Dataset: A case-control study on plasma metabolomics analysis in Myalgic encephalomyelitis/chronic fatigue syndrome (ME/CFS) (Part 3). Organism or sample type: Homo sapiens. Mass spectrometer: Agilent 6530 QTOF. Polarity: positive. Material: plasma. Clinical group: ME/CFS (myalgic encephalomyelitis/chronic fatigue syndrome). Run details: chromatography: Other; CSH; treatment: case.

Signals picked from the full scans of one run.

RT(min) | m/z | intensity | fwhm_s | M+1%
5.44 | 478.388 | 3.6e4 | 25 | 35
5.45 | 834.600 | 5.3e5 | 5 | 55
5.45 | 731.605 | 4.1e5 | 6 | 50
5.45 | 810.600 | 3.2e5 | 7 | 55
5.45 | 540.534 | 3.6e4 | 7 | 38
5.45 | 856.581 | 2.1e4 | 4 | 55
5.45 | 753.583 | 1.8e4 | 7 | -
5.45 | 754.602 | 1.3e4 | 6 | 39
5.45 | 1644.188 | 1.2e4 | 4 | 118
5.45 | 1221.824 | 1.1e4 | 4 | 86
5.45 | 1668.187 | 1.1e4 | 4 | 102
5.45 | 744.589 | 9.7e4 | 5 | 45
5.45 | 1194.813 | 5.4e4 | 4 | 87
5.45 | 1264.892 | 2.8e4 | 4 | 82
5.45 | 750.545 | 2.1e4 | 7 | -
5.45 | 1568.151 | 1.3e4 | 4 | 88
5.45 | 492.405 | 1.3e4 | 24 | -
5.46 | 781.619 | 1.6e4 | 2 | -
5.47 | 579.533 | 3.7e5 | 5 | 40
5.47 | 820.620 | 2.7e4 | 8 | 60
5.47 | 751.547 | 2.6e4 | 6 | 45
5.48 | 838.647 | 3.1e4 | 5 | 50
5.48 | 1502.090 | 1.7e4 | 4 | 97
5.48 | 774.543 | 1.7e4 | 4 | 39
5.48 | 1504.119 | 1.3e4 | 3 | 49
5.49 | 734.569 | 3.3e5 | 6 | 46
5.49 | 780.624 | 3.6e4 | 4 | 51
5.49 | 366.263 | 2.6e4 | 27 | -
5.49 | 770.603 | 5.6e4 | 12 | 51
5.51 | 1494.142 | 4.4e4 | 4 | 97
5.51 | 1533.124 | 1.5e4 | 4 | 100
5.51 | 818.633 | 1.2e4 | 6 | 74
5.52 | 1511.119 | 2.6e4 | 4 | 89
5.53 | 1645.027 | 1.2e4 | 4 | 93
5.54 | 757.620 | 1.1e5 | 6 | 57
5.54 | 798.598 | 3.7e4 | 11 | -
5.54 | 840.526 | 1.8e4 | 7 | 48
5.54 | 1517.186 | 1.1e4 | 4 | 104
5.54 | 1520.159 | 5.4e5 | 4 | 94
5.54 | 1584.129 | 3.3e4 | 5 | 91
5.54 | 783.066 | 1.4e4 | 4 | -
5.54 | 762.956 | 1.1e4 | 5 | -
5.56 | 760.583 | 6.0e6 | 6 | 53
5.56 | 782.568 | 2.0e5 | 6 | -
5.56 | 783.584 | 1.0e5 | 5 | -
5.56 | 1542.141 | 4.7e4 | 4 | 100
5.56 | 799.602 | 2.0e4 | 11 | -
5.59 | 1570.176 | 3.4e5 | 4 | 96
5.59 | 1592.156 | 2.9e4 | 4 | 105
5.59 | 1634.147 | 2.0e4 | 5 | 98
5.59 | 759.596 | 1.4e4 | 4 | -
5.60 | 810.599 | 3.4e6 | 5 | 54
5.61 | 1620.191 | 1.9e5 | 4 | 103
5.61 | 832.582 | 1.2e5 | 5 | 50
5.61 | 1642.173 | 1.3e4 | 4 | 103
5.62 | 1684.161 | 1.3e4 | 4 | 114
5.63 | 1646.204 | 3.5e4 | 4 | 105
5.64 | 836.616 | 3.1e5 | 6 | 56
5.64 | 809.646 | 4.7e4 | 4 | -
5.64 | 858.596 | 1.2e4 | 5 | 65
5.64 | 890.541 | 1.2e4 | 4 | 52
5.64 | 733.620 | 2.2e4 | 6 | -
5.66 | 1596.190 | 1.4e5 | 7 | 101
5.66 | 1624.208 | 1.7e4 | 6 | 41
5.67 | 1546.174 | 4.9e4 | 10 | 101
5.67 | 782.587 | 2.3e4 | 4 | -
5.67 | 611.184 | 1.5e4 | 5 | -
5.67 | 612.183 | 1.1e4 | 4 | 40
5.68 | 610.183 | 2.2e4 | 5 | -
5.70 | 786.599 | 6.2e6 | 6 | 55
5.70 | 1572.191 | 6.3e5 | 6 | 99
5.70 | 808.582 | 2.3e5 | 6 | 52
5.70 | 748.584 | 2.3e4 | 6 | 49
5.70 | 784.596 | 1.2e4 | 5 | -
5.71 | 1594.172 | 4.6e4 | 5 | 119
5.71 | 809.082 | 1.6e4 | 6 | -
5.71 | 522.595 | 1.5e4 | 6 | 46
5.72 | 1636.160 | 4.1e4 | 5 | 101
5.72 | 1201.372 | 1.4e4 | 5 | 141
5.73 | 1697.057 | 1.1e4 | 7 | 98
5.76 | 768.555 | 4.3e4 | 5 | 47
5.76 | 745.617 | 2.7e4 | 6 | 51
5.76 | 866.540 | 1.8e4 | 8 | 56
5.78 | 844.652 | 1.7e4 | 9 | 74
5.79 | 718.573 | 3.0e4 | 6 | 53
5.84 | 532.438 | 2.0e4 | 5 | 38
5.84 | 602.516 | 2.3e4 | 5 | 42
5.86 | 122.055 | 1.3e4 | 68 | -
5.86 | 1598.205 | 1.2e4 | 4 | 99
5.87 | 812.615 | 1.1e6 | 5 | 50
5.87 | 836.614 | 8.9e4 | 5 | 52
5.87 | 744.583 | 6.8e4 | 6 | -
5.87 | 794.604 | 4.8e4 | 6 | 50
5.87 | 720.589 | 4.4e4 | 6 | -
5.87 | 1624.220 | 4.1e4 | 4 | 104
5.87 | 624.639 | 2.0e4 | 5 | 56
5.87 | 870.667 | 1.6e4 | 6 | 64
5.87 | 822.634 | 1.5e4 | 6 | 60
5.88 | 774.599 | 7.7e4 | 10 | 52
5.88 | 834.597 | 3.7e4 | 5 | 53
5.89 | 771.630 | 1.7e4 | 8 | -
5.89 | 721.589 | 2.2e4 | 6 | -
5.92 | 746.604 | 6.4e4 | 8 | 46
5.93 | 663.453 | 4.0e5 | 5 | 48
5.93 | 707.490 | 7.8e4 | 5 | 59
5.93 | 736.541 | 4.8e4 | 5 | 57
5.93 | 680.479 | 3.3e4 | 5 | 51
5.93 | 722.525 | 2.5e4 | 5 | 47
5.93 | 685.435 | 1.7e4 | 5 | 55
5.93 | 750.557 | 1.2e6 | 5 | 54
5.93 | 1325.894 | 1.2e4 | 4 | 76
5.94 | 764.574 | 5.1e5 | 5 | 55
5.94 | 778.588 | 6.3e4 | 5 | 54
5.94 | 1342.920 | 3.8e4 | 4 | 89
5.94 | 668.617 | 2.7e4 | 6 | 55
5.96 | 1214.974 | 1.3e4 | 4 | 90
5.97 | 794.592 | 1.1e4 | 3 | -
5.98 | 574.515 | 1.8e4 | 5 | 48
5.99 | 552.533 | 2.0e5 | 5 | 41
5.99 | 534.523 | 7.8e4 | 5 | 38
5.99 | 639.637 | 5.9e4 | 5 | 43
5.99 | 596.571 | 4.6e4 | 5 | 45
5.99 | 653.653 | 3.1e4 | 4 | 47
6.00 | 796.619 | 8.4e4 | 7 | 54
6.00 | 770.604 | 1.7e4 | 13 | -
6.01 | 439.212 | 1.9e4 | 12 | -
6.04 | 822.636 | 2.3e4 | 8 | 57
6.05 | 800.616 | 1.9e4 | 7 | 43
6.08 | 838.630 | 1.2e5 | 6 | 56
6.08 | 122.057 | 1.2e4 | 7 | -
6.12 | 772.619 | 3.3e4 | 8 | 49
6.12 | 848.654 | 1.4e4 | 10 | -
6.13 | 759.636 | 3.1e5 | 6 | 52
6.13 | 781.619 | 1.4e4 | 6 | 54
6.13 | 762.603 | 6.9e4 | 6 | 47
6.18 | 811.667 | 3.7e5 | 7 | 56
6.18 | 833.649 | 1.9e4 | 6 | -
6.18 | 568.565 | 1.8e4 | 7 | 45
6.20 | 785.652 | 3.2e5 | 7 | 51
6.20 | 791.624 | 3.7e4 | 7 | 20
6.20 | 1599.263 | 1.8e4 | 4 | 87
6.20 | 1573.256 | 1.4e4 | 4 | 98
6.20 | 728.557 | 1.3e4 | 5 | 54
6.20 | 868.560 | 1.2e4 | 3 | 56
6.21 | 1576.222 | 9.4e4 | 5 | 97
6.21 | 807.633 | 1.5e4 | 6 | 51
6.23 | 788.615 | 1.4e6 | 6 | 51
6.23 | 810.598 | 4.8e4 | 6 | -
6.23 | 684.202 | 2.1e4 | 5 | -
6.23 | 685.203 | 1.6e4 | 4 | -
6.23 | 686.202 | 1.2e4 | 5 | -
6.24 | 868.557 | 1.1e4 | 7 | -
6.25 | 846.667 | 1.8e4 | 8 | 66
6.25 | 122.055 | 1.4e4 | 8 | -
6.28 | 798.636 | 1.3e4 | 7 | 61
6.29 | 814.632 | 7.3e4 | 7 | 52
6.31 | 720.553 | 6.1e4 | 6 | 43
6.34 | 761.649 | 1.2e4 | 6 | 52
6.36 | 550.627 | 8.0e4 | 6 | 44
6.36 | 694.633 | 1.3e4 | 9 | 54
6.37 | 610.541 | 2.2e4 | 7 | 50
6.37 | 122.058 | 1.2e4 | 7 | -
6.46 | 773.651 | 9.1e4 | 6 | 52
6.46 | 720.648 | 2.5e4 | 5 | 51
6.46 | 706.632 | 1.8e4 | 6 | 47
6.46 | 663.565 | 1.6e4 | 5 | 54
6.47 | 636.555 | 5.4e4 | 6 | 43
6.54 | 799.668 | 8.0e4 | 7 | 50
6.56 | 652.670 | 2.4e4 | 5 | 45
6.57 | 565.565 | 1.1e4 | 6 | 42
6.63 | 425.196 | 3.3e4 | 27 | 17
6.66 | 439.212 | 2.5e4 | 27 | -
6.67 | 122.059 | 1.2e4 | 15 | -
6.70 | 850.667 | 1.8e4 | 10 | -
6.71 | 824.652 | 1.3e4 | 9 | 60
6.73 | 876.683 | 2.2e4 | 6 | 70
6.77 | 813.684 | 5.2e5 | 7 | 56
6.77 | 835.665 | 2.4e4 | 6 | 59
6.77 | 809.650 | 2.6e4 | 6 | -
6.77 | 790.670 | 2.2e4 | 7 | -
6.79 | 548.503 | 9.2e4 | 6 | 43
6.79 | 632.597 | 3.3e4 | 6 | 42
6.80 | 787.669 | 6.0e5 | 7 | 49
6.80 | 618.581 | 2.5e4 | 6 | 42
6.80 | 575.513 | 2.1e4 | 7 | 52
6.80 | 810.652 | 1.5e4 | 6 | -
6.83 | 816.671 | 1.7e4 | 6 | -
6.86 | 758.221 | 1.7e4 | 5 | 64
6.93 | 696.648 | 2.8e4 | 5 | 46
6.93 | 612.555 | 2.7e4 | 6 | 50
6.93 | 682.633 | 1.8e4 | 6 | 54
6.96 | 639.572 | 2.8e4 | 8 | 33
6.96 | 827.698 | 2.0e4 | 8 | 57
6.96 | 708.649 | 1.9e4 | 6 | -
7.00 | 638.571 | 5.2e4 | 6 | -
7.00 | 722.665 | 2.8e4 | 6 | 59
7.00 | 665.582 | 1.4e4 | 6 | 66
7.01 | 810.679 | 1.3e4 | 6 | 58
7.04 | 784.664 | 1.4e4 | 6 | 62
7.13 | 801.683 | 1.8e5 | 6 | 52
